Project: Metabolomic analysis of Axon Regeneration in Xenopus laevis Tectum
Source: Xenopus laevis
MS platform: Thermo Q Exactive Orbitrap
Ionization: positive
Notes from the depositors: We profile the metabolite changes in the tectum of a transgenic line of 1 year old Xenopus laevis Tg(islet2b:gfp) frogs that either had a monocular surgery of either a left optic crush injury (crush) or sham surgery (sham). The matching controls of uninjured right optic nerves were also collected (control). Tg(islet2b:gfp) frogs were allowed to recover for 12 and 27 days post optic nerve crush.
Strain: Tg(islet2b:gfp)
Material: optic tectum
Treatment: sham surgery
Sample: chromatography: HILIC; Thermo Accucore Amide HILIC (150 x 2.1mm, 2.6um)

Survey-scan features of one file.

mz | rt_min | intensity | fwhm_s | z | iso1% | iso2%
132.003 | 0.80 | 7.9e5 | 4 | - | - | -
472.362 | 0.80 | 7.6e5 | 4 | - | - | -
330.314 | 0.80 | 7.6e5 | 4 | - | - | -
742.448 | 0.80 | 7.5e5 | 4 | 1 | 30 | -
233.078 | 0.80 | 7.5e5 | 6 | - | - | -
366.291 | 0.80 | 7.5e5 | 4 | - | - | -
520.331 | 0.80 | 7.4e5 | 4 | 1 | 28 | -
101.108 | 0.80 | 7.4e5 | 4 | - | - | -
141.138 | 0.80 | 7.4e5 | 4 | - | - | -
212.149 | 0.80 | 7.3e5 | 4 | - | - | -
368.424 | 0.80 | 7.3e5 | 4 | 1 | 30 | -
719.351 | 0.80 | 7.0e5 | 5 | 1 | 38 | -
497.234 | 0.80 | 7.0e5 | 4 | - | - | -
202.180 | 0.80 | 7.0e5 | 4 | - | - | -
437.234 | 0.80 | 7.0e5 | 4 | - | - | -
182.190 | 0.80 | 6.9e5 | 4 | - | - | -
348.325 | 0.80 | 6.9e5 | 4 | - | - | -
449.286 | 0.80 | 6.8e5 | 4 | - | - | -
146.980 | 0.80 | 6.8e5 | 4 | - | - | -
308.242 | 0.80 | 6.7e5 | 4 | - | - | -
91.054 | 0.80 | 6.7e5 | 4 | - | - | -
208.117 | 0.80 | 6.6e5 | 4 | - | - | -
129.138 | 0.80 | 6.5e5 | 5 | - | - | -
372.258 | 0.80 | 6.3e5 | 5 | - | - | -
340.320 | 0.80 | 6.1e5 | 5 | - | - | -
571.299 | 0.80 | 6.1e5 | 4 | - | - | -
302.283 | 0.80 | 6.1e5 | 4 | - | - | -
506.323 | 0.80 | 5.8e5 | 5 | 1 | 34 | -
581.364 | 0.80 | 5.8e5 | 4 | 1 | 37 | -
313.320 | 0.80 | 5.5e5 | 4 | - | - | -
158.154 | 0.80 | 5.5e5 | 4 | - | - | -
499.221 | 0.80 | 5.5e5 | 4 | - | - | -
97.076 | 0.80 | 5.5e5 | 4 | - | - | -
254.283 | 0.80 | 5.5e5 | 6 | - | - | -
270.315 | 0.80 | 5.5e5 | 4 | - | - | -
195.122 | 0.80 | 5.5e5 | 4 | - | - | -
589.270 | 0.80 | 5.4e5 | 7 | - | - | -
160.133 | 0.80 | 5.4e5 | 6 | - | - | -
240.180 | 0.80 | 5.4e5 | 4 | - | - | -
114.128 | 0.80 | 5.3e5 | 4 | - | - | -
421.316 | 0.80 | 5.3e5 | 4 | - | - | -
186.185 | 0.80 | 5.2e5 | 8 | - | - | -
516.388 | 0.80 | 5.2e5 | 6 | - | - | -
729.416 | 0.80 | 5.1e5 | 5 | - | - | -
127.123 | 0.80 | 5.1e5 | 4 | - | - | -
338.260 | 0.80 | 5.0e5 | 4 | - | - | -
625.390 | 0.80 | 5.0e5 | 4 | - | - | -
371.091 | 0.80 | 5.0e5 | 5 | - | - | -
786.474 | 0.80 | 4.9e5 | 4 | - | - | -
280.299 | 0.80 | 4.9e5 | 6 | - | - | -
144.138 | 0.80 | 4.8e5 | 7 | - | - | -
251.185 | 0.80 | 4.8e5 | 4 | - | - | -
374.340 | 0.80 | 4.7e5 | 4 | - | - | -
312.361 | 0.80 | 4.6e5 | 7 | - | - | -
228.232 | 0.80 | 4.6e5 | 4 | - | - | -
481.261 | 0.80 | 4.5e5 | 4 | - | - | -
200.200 | 0.80 | 4.4e5 | 5 | - | - | -
541.260 | 0.80 | 4.4e5 | 4 | - | - | -
615.325 | 0.80 | 4.4e5 | 4 | - | - | -
258.278 | 0.80 | 4.4e5 | 4 | - | - | -
155.154 | 0.80 | 4.3e5 | 5 | - | - | -
462.297 | 0.80 | 4.3e5 | 4 | - | - | -
564.357 | 0.80 | 4.1e5 | 4 | 1 | 37 | -
336.273 | 0.80 | 4.1e5 | 4 | - | - | -
150.127 | 0.80 | 4.1e5 | 4 | - | - | -
763.377 | 0.80 | 4.0e5 | 5 | - | - | -
268.211 | 0.80 | 3.9e5 | 4 | - | - | -
752.514 | 0.80 | 3.9e5 | 4 | 1 | 45 | -
416.284 | 0.80 | 3.8e5 | 4 | - | - | -
550.349 | 0.80 | 3.8e5 | 7 | - | - | -
659.351 | 0.80 | 3.8e5 | 4 | - | - | -
285.289 | 0.80 | 3.7e5 | 4 | - | - | -
272.294 | 0.80 | 3.6e5 | 5 | - | - | -
677.321 | 0.80 | 3.6e5 | 5 | - | - | -
121.016 | 0.80 | 3.5e5 | 5 | - | - | -
71.082 | 0.80 | 3.5e5 | 4 | - | - | -
214.216 | 0.80 | 3.5e5 | 6 | - | - | -
296.242 | 0.80 | 3.4e5 | 4 | - | - | -
439.221 | 0.80 | 3.4e5 | 5 | - | - | -
434.265 | 0.80 | 3.3e5 | 4 | - | - | -
239.148 | 0.80 | 3.3e5 | 4 | - | - | -
389.176 | 0.80 | 3.3e5 | 6 | - | - | -
181.133 | 0.80 | 3.3e5 | 6 | - | - | -
560.414 | 0.80 | 3.3e5 | 6 | - | - | -
156.042 | 0.80 | 3.2e5 | 6 | - | - | -
387.086 | 0.80 | 3.2e5 | 5 | - | - | -
137.046 | 0.80 | 3.2e5 | 5 | - | - | -
82.053 | 0.80 | 3.2e5 | 6 | - | - | -
400.304 | 0.80 | 3.1e5 | 4 | - | - | -
173.078 | 0.80 | 2.9e5 | 4 | - | - | -
480.288 | 0.80 | 2.9e5 | 4 | - | - | -
482.403 | 0.80 | 2.8e5 | 4 | - | - | -
389.249 | 0.80 | 2.8e5 | 6 | - | - | -
428.336 | 0.80 | 2.8e5 | 5 | - | - | -
525.287 | 0.80 | 2.7e5 | 4 | - | - | -
165.138 | 0.80 | 2.7e5 | 7 | - | - | -
495.089 | 0.80 | 2.7e5 | 6 | - | - | -
271.274 | 0.80 | 2.6e5 | 4 | - | - | -
405.052 | 0.80 | 2.6e5 | 5 | - | - | -
222.169 | 0.80 | 2.6e5 | 4 | - | - | -
299.305 | 0.80 | 2.6e5 | 4 | - | - | -
376.356 | 0.80 | 2.5e5 | 7 | - | - | -
326.253 | 0.80 | 2.5e5 | 4 | - | - | -
368.288 | 0.80 | 2.4e5 | 6 | - | - | -
276.268 | 0.80 | 2.4e5 | 6 | - | - | -
703.377 | 0.80 | 2.4e5 | 4 | - | - | -
97.040 | 0.80 | 2.4e5 | 5 | - | - | -
356.315 | 0.80 | 2.3e5 | 6 | - | - | -
250.201 | 0.80 | 2.3e5 | 5 | - | - | -
449.347 | 0.80 | 2.3e5 | 4 | - | - | -
526.430 | 0.80 | 2.3e5 | 6 | - | - | -
773.444 | 0.80 | 2.3e5 | 6 | - | - | -
115.123 | 0.80 | 2.2e5 | 4 | - | - | -
788.470 | 0.80 | 2.2e5 | 6 | 1 | 74 | -
512.414 | 0.80 | 2.2e5 | 5 | - | - | -
417.208 | 0.80 | 2.1e5 | 6 | - | - | -
608.383 | 0.80 | 2.1e5 | 4 | - | - | -
438.378 | 0.80 | 2.0e5 | 4 | - | - | -
830.500 | 0.80 | 2.0e5 | 6 | 1 | 72 | -
556.440 | 0.80 | 1.9e5 | 6 | - | - | -
594.375 | 0.80 | 1.9e5 | 6 | - | - | -
874.525 | 0.80 | 1.8e5 | 7 | - | - | -
391.192 | 0.80 | 1.8e5 | 5 | - | - | -
669.416 | 0.80 | 1.8e5 | 5 | - | - | -
340.257 | 0.80 | 1.8e5 | 5 | - | - | -
334.286 | 0.80 | 1.8e5 | 5 | - | - | -
230.247 | 0.80 | 1.8e5 | 6 | - | - | -
340.393 | 0.80 | 1.8e5 | 7 | - | - | -
485.244 | 0.80 | 1.8e5 | 5 | - | - | -
796.539 | 0.80 | 1.7e5 | 4 | - | - | -
708.509 | 0.80 | 1.7e5 | 4 | - | - | -
280.190 | 0.80 | 1.7e5 | 6 | - | - | -
468.388 | 0.80 | 1.6e5 | 4 | - | - | -
354.284 | 0.80 | 1.6e5 | 6 | - | - | -
106.086 | 0.80 | 1.5e5 | 4 | - | - | -
386.237 | 0.80 | 1.4e5 | 6 | - | - | -
713.442 | 0.80 | 1.4e5 | 7 | - | - | -
473.343 | 0.80 | 1.4e5 | 4 | - | - | -
286.310 | 0.80 | 1.4e5 | 6 | - | - | -
460.310 | 0.80 | 1.4e5 | 5 | - | - | -
497.234 | 0.88 | 1.5e6 | 4 | - | - | -
719.351 | 0.88 | 1.4e6 | 4 | 1 | 31 | -
483.247 | 0.88 | 1.4e6 | 4 | 1 | 26 | 21
302.283 | 0.88 | 1.4e6 | 4 | - | - | -
330.314 | 0.88 | 1.4e6 | 4 | - | - | -
186.185 | 0.88 | 1.4e6 | 5 | - | - | -
368.424 | 0.88 | 1.4e6 | 4 | - | - | -
158.154 | 0.88 | 1.4e6 | 4 | - | - | -
219.094 | 0.88 | 1.4e6 | 4 | - | - | -
228.232 | 0.88 | 1.4e6 | 4 | - | - | -
438.378 | 0.88 | 1.4e6 | 4 | 1 | 9 | -
356.315 | 0.88 | 1.4e6 | 4 | - | - | -
179.063 | 0.88 | 1.3e6 | 4 | - | - | -
193.181 | 0.88 | 1.3e6 | 9 | - | - | -
432.237 | 0.88 | 1.3e6 | 4 | 1 | 31 | -
195.122 | 0.88 | 1.3e6 | 4 | - | - | -
399.249 | 0.88 | 1.3e6 | 4 | - | - | -
285.289 | 0.88 | 1.3e6 | 4 | - | - | -
537.338 | 0.88 | 1.3e6 | 4 | 1 | 32 | -
449.347 | 0.88 | 1.3e6 | 4 | 1 | 31 | -
685.391 | 0.88 | 1.3e6 | 4 | 1 | 41 | -
182.190 | 0.88 | 1.3e6 | 4 | - | - | -
200.200 | 0.88 | 1.3e6 | 5 | - | - | -
233.078 | 0.88 | 1.3e6 | 4 | - | - | -
708.487 | 0.88 | 1.3e6 | 4 | 1 | 47 | 5
465.260 | 0.88 | 1.3e6 | 6 | - | - | -
129.138 | 0.88 | 1.2e6 | 4 | - | - | -
368.351 | 0.88 | 1.2e6 | 4 | - | - | -
251.185 | 0.88 | 1.2e6 | 4 | - | - | -
328.232 | 0.88 | 1.2e6 | 4 | - | - | -
374.340 | 0.88 | 1.2e6 | 4 | - | - | -
172.169 | 0.88 | 1.2e6 | 5 | - | - | -
114.128 | 0.88 | 1.2e6 | 4 | - | - | -
308.242 | 0.88 | 1.2e6 | 4 | - | - | -
127.123 | 0.88 | 1.2e6 | 4 | - | - | -
271.274 | 0.88 | 1.2e6 | 4 | - | - | -
90.977 | 0.88 | 1.2e6 | 10 | - | - | -
752.513 | 0.88 | 1.2e6 | 4 | 1 | 12 | -
786.474 | 0.88 | 1.2e6 | 4 | 1 | 34 | -
254.283 | 0.88 | 1.2e6 | 7 | - | - | -
394.351 | 0.88 | 1.2e6 | 4 | 1 | 39 | -
299.120 | 0.88 | 1.2e6 | 4 | - | - | -
742.448 | 0.88 | 1.2e6 | 4 | 1 | 41 | 36
270.315 | 0.88 | 1.1e6 | 4 | - | - | -
272.294 | 0.88 | 1.1e6 | 4 | - | - | -
299.305 | 0.88 | 1.1e6 | 4 | - | - | -
313.198 | 0.88 | 1.1e6 | 4 | - | - | -
174.148 | 0.88 | 1.1e6 | 6 | - | - | -
258.278 | 0.88 | 1.1e6 | 4 | - | - | -
482.404 | 0.88 | 1.1e6 | 3 | 1 | 10 | -
240.180 | 0.88 | 1.1e6 | 4 | - | - | -
405.260 | 0.88 | 1.1e6 | 6 | - | - | -
280.299 | 0.88 | 1.1e6 | 4 | - | - | -
581.364 | 0.88 | 1.1e6 | 4 | - | - | -
410.346 | 0.88 | 1.1e6 | 3 | - | - | -
331.208 | 0.88 | 1.1e6 | 4 | - | - | -
571.299 | 0.88 | 1.1e6 | 4 | - | - | -
285.327 | 0.88 | 1.0e6 | 4 | - | - | -
499.221 | 0.88 | 1.0e6 | 4 | - | - | -
101.108 | 0.88 | 1.0e6 | 4 | - | - | -
